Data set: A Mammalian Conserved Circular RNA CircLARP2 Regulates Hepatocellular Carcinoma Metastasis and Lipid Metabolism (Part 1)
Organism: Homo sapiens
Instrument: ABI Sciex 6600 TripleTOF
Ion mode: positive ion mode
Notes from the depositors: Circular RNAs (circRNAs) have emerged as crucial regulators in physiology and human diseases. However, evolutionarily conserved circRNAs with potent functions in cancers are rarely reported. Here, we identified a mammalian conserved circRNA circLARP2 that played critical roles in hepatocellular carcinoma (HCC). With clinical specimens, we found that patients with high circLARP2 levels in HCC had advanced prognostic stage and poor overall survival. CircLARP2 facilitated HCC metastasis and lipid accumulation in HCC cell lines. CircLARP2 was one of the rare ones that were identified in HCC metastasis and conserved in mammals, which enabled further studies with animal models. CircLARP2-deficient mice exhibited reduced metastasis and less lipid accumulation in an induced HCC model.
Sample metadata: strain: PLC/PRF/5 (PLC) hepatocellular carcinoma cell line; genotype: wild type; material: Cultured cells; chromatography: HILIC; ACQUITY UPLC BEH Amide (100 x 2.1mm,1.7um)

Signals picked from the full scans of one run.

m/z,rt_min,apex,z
633.572,17.53,4.6e6,-
820.772,17.53,4.3e6,-
920.810,17.53,3.3e6,-
946.879,17.55,1.7e7,-
986.907,17.55,1.7e7,1
972.896,17.55,1.5e7,1
842.762,17.55,2.9e6,-
960.893,17.56,2.5e7,-
1761.582,17.56,1.0e7,1
599.502,17.56,9.4e6,1
1741.527,17.56,4.9e6,-
885.788,17.57,1.9e7,1
1709.553,17.57,1.9e7,1
881.814,17.57,5.7e6,-
265.252,17.57,3.4e6,-
1735.567,17.58,2.1e7,1
859.771,17.58,2.0e7,1
339.289,17.58,1.2e7,1
947.883,17.58,1.2e7,-
934.875,17.58,1.2e7,1
988.913,17.58,4.0e6,-
961.895,17.59,1.6e7,1
1683.534,17.59,6.7e6,1
966.845,17.59,3.9e6,-
217.912,17.59,3.8e6,-
893.793,17.64,6.6e6,-
829.724,17.64,4.0e6,-
630.616,17.64,2.8e6,-
908.768,17.65,2.9e7,1
855.740,17.65,2.7e7,1
611.539,17.65,1.6e7,1
894.796,17.65,6.1e6,-
923.743,17.65,4.8e6,-
967.849,17.65,2.4e6,-
806.758,17.66,1.5e7,1
1081.960,17.66,9.9e6,-
867.776,17.66,6.5e6,1
240.268,17.66,5.6e6,-
654.617,17.66,5.2e6,-
1004.861,17.66,5.0e6,1
